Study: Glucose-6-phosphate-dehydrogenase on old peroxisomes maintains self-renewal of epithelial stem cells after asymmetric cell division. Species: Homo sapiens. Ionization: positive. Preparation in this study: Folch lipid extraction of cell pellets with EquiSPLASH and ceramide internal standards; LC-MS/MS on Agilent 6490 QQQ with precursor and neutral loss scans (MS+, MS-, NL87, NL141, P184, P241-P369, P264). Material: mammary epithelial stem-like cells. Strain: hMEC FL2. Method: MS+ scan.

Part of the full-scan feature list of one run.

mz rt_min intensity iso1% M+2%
413.200 0.30 8.3e2 - -
432.200 0.68 1.5e5 - -
433.100 0.68 4.9e4 - -
525.200 0.68 1.8e4 - -
437.200 0.71 3.6e4 - -
565.400 0.71 1.3e4 - -
427.100 1.02 2.8e3 - -
423.100 1.15 1.7e3 - -
707.200 1.19 3.0e3 - -
616.100 1.90 5.6e3 - -
430.400 1.93 1.9e3 - -
432.200 2.00 2.8e3 - -
427.100 2.14 2.5e3 - -
403.200 2.20 2.8e3 - -
528.400 2.75 2.9e4 - -
532.400 2.81 5.9e3 - -
530.400 2.85 1.6e5 - -
973.700 2.92 4.6e3 - -
531.400 2.98 4.1e4 - -
531.400 3.46 4.8e3 - -
438.200 3.53 2.9e3 - -
427.200 4.14 1.8e3 - -
403.200 4.30 1.9e3 - -
752.700 4.92 1.8e4 25 -
794.700 4.92 2.2e3 - -
554.200 4.98 5.2e3 - -
555.100 4.98 2.9e3 - -
408.200 5.02 1.2e4 - -
409.200 5.32 1.6e3 - -
424.200 5.36 2.3e3 - -
487.400 5.36 2.0e3 - -
445.400 5.39 1.6e4 31 -
529.400 5.56 3.4e3 - -
402.200 5.66 1.6e3 - -
430.200 6.37 2.8e3 - -
450.400 6.44 5.1e4 - -
414.200 6.44 7.8e3 - -
429.200 6.47 6.9e3 - -
529.400 6.64 2.2e3 - -
403.200 6.88 1.8e3 - -
427.200 6.98 1.1e3 - -
539.200 7.19 2.0e3 - -
538.100 7.22 5.7e3 - -
413.200 7.42 1.8e3 - -
553.400 7.46 1.0e4 - -
702.200 7.59 5.0e3 - -
450.400 7.66 2.3e3 - -
420.200 7.66 2.1e3 - -
548.400 8.17 5.7e3 - -
529.400 8.20 1.5e3 - -
403.100 8.71 1.6e3 - -
777.400 8.88 3.7e3 - -
484.400 9.15 3.7e3 - -
688.400 9.93 1.0e4 - -
705.400 10.07 1.6e4 - -
531.400 11.63 5.1e5 - -
680.400 12.81 2.7e5 38 -
817.700 15.80 4.9e3 - -
647.400 16.48 7.4e4 40 -
815.700 16.48 5.3e3 - -
833.200 16.78 1.4e4 - -
841.700 16.88 1.3e4 - -
812.700 16.95 2.7e4 - -
816.700 17.05 5.5e4 33 -
870.700 17.19 6.0e3 - -
817.700 17.43 4.9e3 - -
680.400 18.04 5.5e3 - -
906.200 18.14 8.3e3 - -
709.700 18.54 1.0e4 - -
843.700 18.75 2.2e3 - -
815.700 18.85 3.3e3 - -
872.700 19.29 2.8e3 - -
981.200 19.46 4.5e3 - -
898.700 19.63 4.1e3 - -
430.400 19.76 2.2e3 - -
680.400 19.87 6.8e3 - -
815.700 19.93 1.8e3 - -
926.700 20.31 6.3e3 - -
680.400 20.34 1.2e4 41 -
922.700 20.48 2.2e4 - -
882.700 20.48 1.4e4 - -
792.700 20.54 5.0e3 - -
901.700 20.58 5.7e3 - -
927.700 20.68 5.3e3 - -
681.400 20.85 5.7e3 - -
408.200 20.85 5.6e3 - -
794.700 21.02 2.8e4 - -
820.700 21.05 7.5e4 51 17
862.700 21.09 1.8e4 - -
829.700 21.39 1.4e6 - -
872.800 21.39 1.2e5 - -
871.800 21.39 1.0e5 - -
828.700 21.39 8.2e4 - -
834.700 21.39 2.8e4 - -
831.800 21.43 2.2e5 - -
849.700 21.46 1.9e5 - -
822.700 21.46 1.4e5 39 -
874.700 21.49 2.5e5 - -
900.800 21.49 1.1e5 - -
876.800 21.73 1.2e6 35 -
902.800 21.73 7.3e5 - -
903.800 21.73 7.2e5 - -
850.700 21.73 3.5e5 - -
918.800 21.76 4.7e4 - -
880.800 21.93 1.4e5 - -
904.800 21.97 7.6e5 69 -
878.700 21.97 5.4e5 - -
930.800 21.97 1.8e5 58 -
853.700 21.97 9.9e4 - -
878.800 22.00 5.4e5 - -
906.800 22.14 1.4e5 84 -
932.900 22.17 1.2e5 - -
960.900 22.34 6.2e4 - -
962.900 22.51 5.7e4 - -
964.900 22.51 1.8e4 - -
990.900 22.71 2.6e4 - -
681.400 22.78 4.2e3 - -
590.400 23.76 1.7e3 - -
663.400 23.80 1.8e3 - -
553.400 24.14 1.7e3 - -
427.200 24.14 1.4e3 - -
590.400 24.37 2.4e3 - -
430.400 24.41 3.3e3 - -
402.100 24.41 1.3e3 - -
765.400 24.61 1.3e3 - -
722.400 24.85 4.4e3 - -
408.200 24.95 4.6e3 - -
548.400 24.98 1.9e3 - -
450.200 25.02 2.5e3 - -
409.200 25.05 1.4e3 - -
553.400 25.39 2.6e3 - -
681.400 25.73 2.6e3 - -
663.400 25.73 1.7e3 - -
422.200 25.73 1.4e3 - -
680.400 25.93 5.5e3 - -
450.400 26.07 2.3e3 - -
408.200 26.17 2.9e3 - -
663.400 26.17 2.1e3 - -
681.400 26.20 2.3e3 - -
413.100 26.82 1.5e3 - -
583.900 26.98 1.1e3 - -
413.200 28.27 7.3e2 - -
450.400 28.75 1.2e3 - -
403.100 28.95 1.1e3 - -
430.400 29.22 2.5e3 - -
450.400 29.29 9.3e2 - -
430.400 30.10 1.5e3 - -
402.100 30.85 5.7e2 - -
403.200 31.46 1.0e3 - -
450.200 31.70 1.1e3 - -
413.200 31.73 1.1e3 - -
